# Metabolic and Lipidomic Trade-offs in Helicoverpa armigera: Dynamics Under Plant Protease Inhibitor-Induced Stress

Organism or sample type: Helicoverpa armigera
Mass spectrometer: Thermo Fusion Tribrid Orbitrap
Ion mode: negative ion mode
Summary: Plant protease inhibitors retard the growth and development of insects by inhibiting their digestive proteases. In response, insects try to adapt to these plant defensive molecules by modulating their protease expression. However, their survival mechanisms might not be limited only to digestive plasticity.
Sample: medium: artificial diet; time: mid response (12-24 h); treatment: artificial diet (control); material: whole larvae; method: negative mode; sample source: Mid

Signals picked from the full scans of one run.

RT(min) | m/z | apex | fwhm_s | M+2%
9.37 | 1051.4520 | 8.6e3 | 16 | -
9.40 | 1061.4815 | 4.9e4 | 20 | 20
9.40 | 812.5065 | 1.9e4 | 20 | -
9.40 | 715.5147 | 1.2e4 | 27 | -
9.40 | 980.5463 | 1.1e4 | 14 | -
9.40 | 697.4544 | 1.1e4 | 11 | -
9.40 | 587.4686 | 1.1e4 | 38 | -
9.43 | 707.4663 | 2.7e4 | 16 | -
9.43 | 912.5589 | 1.8e4 | 18 | -
9.43 | 411.3845 | 1.3e4 | 14 | -
9.43 | 722.4772 | 9.9e3 | 9 | -
9.43 | 663.8472 | 9.4e3 | 32 | -
9.46 | 473.3639 | 5.3e4 | 14 | -
9.46 | 983.3932 | 3.4e4 | 21 | -
9.46 | 705.5197 | 3.2e4 | 14 | -
9.46 | 677.5002 | 3.1e4 | 14 | -
9.46 | 818.5561 | 2.3e4 | 23 | -
9.46 | 1051.3809 | 2.1e4 | 25 | -
9.46 | 549.2203 | 1.7e4 | 18 | -
9.46 | 647.4779 | 1.5e4 | 14 | -
9.46 | 837.3900 | 1.5e4 | 21 | -
9.46 | 669.4956 | 1.5e4 | 16 | -
9.46 | 765.5144 | 1.4e4 | 23 | -
9.46 | 575.4947 | 1.3e4 | 9 | -
9.46 | 563.4324 | 1.3e4 | 48 | -
9.46 | 702.5035 | 1.1e4 | 11 | -
9.49 | 611.4451 | 5.8e4 | 21 | 25
9.49 | 847.4187 | 5.7e4 | 25 | -
9.49 | 915.4059 | 3.9e4 | 23 | -
9.49 | 455.1022 | 2.8e4 | 125 | -
9.49 | 811.5040 | 2.7e4 | 21 | -
9.49 | 633.4271 | 2.7e4 | 21 | 28
9.49 | 701.4145 | 2.0e4 | 14 | -
9.49 | 769.4022 | 1.8e4 | 20 | -
9.49 | 638.4640 | 1.5e4 | 13 | -
9.49 | 735.4521 | 1.4e4 | 18 | -
9.49 | 1119.3685 | 1.4e4 | 21 | -
9.49 | 581.4794 | 1.4e4 | 46 | -
9.49 | 667.4713 | 1.3e4 | 13 | -
9.49 | 445.3903 | 1.2e4 | 16 | -
9.49 | 819.5037 | 1.2e4 | 23 | -
9.49 | 1041.3518 | 1.1e4 | 14 | -
9.49 | 1187.3550 | 1.1e4 | 20 | -
9.49 | 797.5173 | 9.0e3 | 20 | -
9.49 | 686.4856 | 8.4e3 | 14 | -
9.52 | 707.5591 | 6.3e4 | 45 | 13
9.52 | 597.3802 | 3.7e4 | 13 | -
9.52 | 735.5300 | 3.1e4 | 14 | -
9.52 | 714.5095 | 2.7e4 | 23 | -
9.52 | 853.4944 | 2.7e4 | 14 | -
9.52 | 693.4508 | 2.0e4 | 20 | -
9.52 | 752.4495 | 1.6e4 | 14 | -
9.52 | 905.3775 | 1.4e4 | 14 | -
9.52 | 989.4698 | 1.3e4 | 13 | -
9.52 | 820.4367 | 1.2e4 | 14 | -
9.52 | 696.4614 | 1.2e4 | 13 | -
9.52 | 810.5302 | 1.2e4 | 11 | -
9.52 | 623.5008 | 1.1e4 | 13 | -
9.52 | 575.4472 | 1.1e4 | 20 | -
9.52 | 1057.4567 | 1.0e4 | 9 | -
9.52 | 973.3652 | 9.0e3 | 21 | -
9.52 | 318.9473 | 8.5e3 | 38 | -
9.55 | 740.5241 | 6.8e4 | 21 | -
9.55 | 659.5013 | 5.3e4 | 16 | -
9.55 | 785.5070 | 4.7e4 | 18 | -
9.55 | 806.4994 | 2.6e4 | 16 | -
9.55 | 727.4886 | 9.6e3 | 7 | -
9.55 | 659.4782 | 9.0e3 | 11 | -
9.55 | 775.5470 | 8.6e3 | 32 | -
9.55 | 946.4919 | 8.2e3 | 16 | -
9.58 | 1135.7094 | 4.4e4 | 11 | -
9.58 | 756.4830 | 4.2e4 | 21 | -
9.58 | 811.4759 | 3.6e4 | 11 | -
9.58 | 850.4860 | 3.6e4 | 20 | -
9.58 | 563.3749 | 2.9e4 | 11 | -
9.58 | 837.4908 | 2.5e4 | 16 | -
9.58 | 879.4633 | 2.2e4 | 9 | -
9.58 | 552.4633 | 2.0e4 | 11 | -
9.58 | 905.4782 | 1.7e4 | 14 | -
9.58 | 796.5142 | 1.5e4 | 23 | -
9.58 | 379.2688 | 1.4e4 | 105 | -
9.58 | 733.5208 | 1.4e4 | 11 | -
9.58 | 973.4656 | 1.3e4 | 13 | -
9.58 | 561.4162 | 1.0e4 | 9 | -
9.58 | 803.1973 | 1.0e4 | 13 | -
9.58 | 328.1686 | 8.5e3 | 41 | -
9.60 | 381.3376 | 2.2e4 | 20 | -
9.60 | 762.5662 | 1.3e4 | 13 | -
9.60 | 579.4399 | 1.2e4 | 34 | -
9.60 | 685.4283 | 1.1e4 | 20 | -
9.60 | 1013.4754 | 1.1e4 | 20 | -
9.60 | 559.4645 | 9.1e3 | 25 | -
9.63 | 772.5139 | 6.6e4 | 18 | -
9.63 | 537.4529 | 3.7e4 | 23 | -
9.63 | 741.5277 | 3.5e4 | 18 | -
9.63 | 423.3094 | 2.1e4 | 18 | -
9.63 | 1069.4406 | 1.6e4 | 9 | -
9.63 | 827.5647 | 1.4e4 | 66 | -
9.63 | 643.5319 | 1.0e4 | 38 | -
9.63 | 491.2967 | 8.7e3 | 7 | -
9.66 | 797.4918 | 7.0e4 | 13 | -
9.66 | 865.4791 | 4.9e4 | 13 | -
9.66 | 933.4667 | 3.0e4 | 14 | -
9.66 | 766.5035 | 2.3e4 | 18 | -
9.66 | 1133.6941 | 1.9e4 | 13 | -
9.66 | 1001.4539 | 1.9e4 | 11 | -
9.66 | 649.5173 | 1.6e4 | 20 | -
9.66 | 719.4746 | 1.5e4 | 13 | -
9.66 | 1137.4283 | 1.5e4 | 9 | -
9.66 | 697.4936 | 1.4e4 | 11 | -
9.66 | 840.5009 | 1.3e4 | 20 | -
9.66 | 855.4506 | 1.2e4 | 9 | -
9.69 | 959.4823 | 5.8e4 | 11 | -
9.69 | 780.5192 | 5.2e4 | 16 | -
9.69 | 1027.4695 | 4.5e4 | 11 | -
9.69 | 558.4615 | 4.2e4 | 32 | -
9.69 | 745.4923 | 4.0e4 | 16 | -
9.69 | 1095.4569 | 3.5e4 | 11 | -
9.69 | 723.5096 | 3.2e4 | 14 | 22
9.69 | 813.4795 | 2.8e4 | 11 | 29
9.69 | 807.5037 | 2.8e4 | 13 | -
9.69 | 1163.4440 | 2.8e4 | 11 | -
9.69 | 778.4649 | 2.6e4 | 14 | -
9.69 | 828.4809 | 2.3e4 | 13 | -
9.69 | 949.4539 | 2.1e4 | 11 | -
9.69 | 617.4407 | 1.6e4 | 18 | -
9.69 | 846.4519 | 1.6e4 | 18 | -
9.69 | 1017.4420 | 1.5e4 | 9 | -
9.69 | 747.5300 | 1.4e4 | 18 | -
9.69 | 914.4397 | 1.3e4 | 9 | -
9.69 | 564.4625 | 1.2e4 | 9 | -
9.69 | 405.2033 | 1.1e4 | 59 | -
9.69 | 388.1181 | 9.8e3 | 91 | -
9.69 | 1085.4289 | 9.6e3 | 7 | -
9.69 | 976.4750 | 8.3e3 | 9 | -
9.72 | 446.3769 | 2.7e4 | 7 | -
9.72 | 587.4323 | 2.1e4 | 14 | -
9.72 | 881.4668 | 1.9e4 | 13 | -
9.72 | 896.4686 | 1.6e4 | 11 | -
9.72 | 651.3555 | 1.6e4 | 9 | -
9.72 | 787.4626 | 1.3e4 | 9 | -
9.72 | 663.4824 | 1.1e4 | 55 | -
9.72 | 731.4884 | 1.0e4 | 16 | -
9.72 | 268.9832 | 8.8e3 | 123 | -
9.75 | 845.5194 | 6.3e4 | 11 | 18
9.75 | 866.5172 | 4.1e4 | 13 | -
9.75 | 635.4535 | 3.9e4 | 11 | -
9.75 | 625.4247 | 3.9e4 | 11 | 40
9.75 | 916.5331 | 2.9e4 | 13 | -
9.75 | 563.4688 | 2.8e4 | 30 | -
9.75 | 934.5046 | 2.4e4 | 13 | -
9.75 | 743.5340 | 1.8e4 | 13 | -
9.75 | 984.5207 | 1.7e4 | 11 | -
9.75 | 1002.4914 | 1.7e4 | 9 | -
9.75 | 701.5006 | 1.5e4 | 11 | -
9.75 | 1070.4796 | 9.1e3 | 9 | -
9.78 | 1144.4180 | 5.4e4 | 9 | 16
9.78 | 767.4579 | 3.7e4 | 7 | -
9.78 | 525.4531 | 3.0e4 | 27 | -
9.78 | 1066.4016 | 3.0e4 | 11 | 35
9.78 | 835.4447 | 1.8e4 | 7 | -
9.78 | 903.4321 | 1.6e4 | 7 | -
9.78 | 614.5005 | 1.5e4 | 9 | -
9.78 | 1024.4168 | 9.3e3 | 7 | -
9.78 | 1136.3883 | 9.0e3 | 11 | -
9.78 | 673.5282 | 8.7e3 | 9 | -
9.78 | 803.5648 | 8.1e3 | 48 | -
9.81 | 862.4394 | 7.2e4 | 11 | 34
9.81 | 699.4698 | 6.5e4 | 11 | -
9.81 | 930.4271 | 4.8e4 | 11 | 40
9.81 | 998.4145 | 3.4e4 | 9 | 35
9.81 | 526.4476 | 2.6e4 | 12 | -
9.81 | 1134.3890 | 1.9e4 | 11 | -
9.81 | 821.4727 | 1.6e4 | 9 | -
9.81 | 820.4550 | 1.4e4 | 9 | -
9.81 | 934.4380 | 1.4e4 | 9 | -
9.81 | 866.4522 | 1.2e4 | 12 | -
9.81 | 889.4586 | 1.0e4 | 9 | -
9.81 | 799.4931 | 9.7e3 | 20 | -
9.84 | 699.5434 | 2.9e4 | 12 | -
9.84 | 641.4409 | 1.5e4 | 34 | -
9.84 | 519.4061 | 1.1e4 | 23 | -
9.87 | 736.5443 | 1.1e4 | 9 | -
9.90 | 969.4945 | 6.2e4 | 23 | 17
9.90 | 824.5924 | 3.4e4 | 9 | -
9.90 | 1037.4821 | 3.2e4 | 25 | 19
9.90 | 643.4831 | 2.9e4 | 18 | -
9.90 | 816.5143 | 2.8e4 | 14 | -
9.90 | 758.5347 | 2.2e4 | 9 | -
9.90 | 1098.5022 | 2.1e4 | 18 | -
9.90 | 824.6061 | 1.4e4 | 9 | -
9.90 | 841.5356 | 1.3e4 | 21 | -
9.90 | 732.5227 | 1.2e4 | 41 | -
9.90 | 963.5294 | 1.2e4 | 12 | -
9.90 | 891.4763 | 1.1e4 | 21 | -
9.90 | 1106.4726 | 1.0e4 | 23 | -
9.90 | 1166.4902 | 1.0e4 | 18 | -
9.90 | 709.4288 | 9.0e3 | 32 | -
9.93 | 637.5170 | 7.5e4 | 16 | 12
9.93 | 716.5328 | 2.0e4 | 12 | -
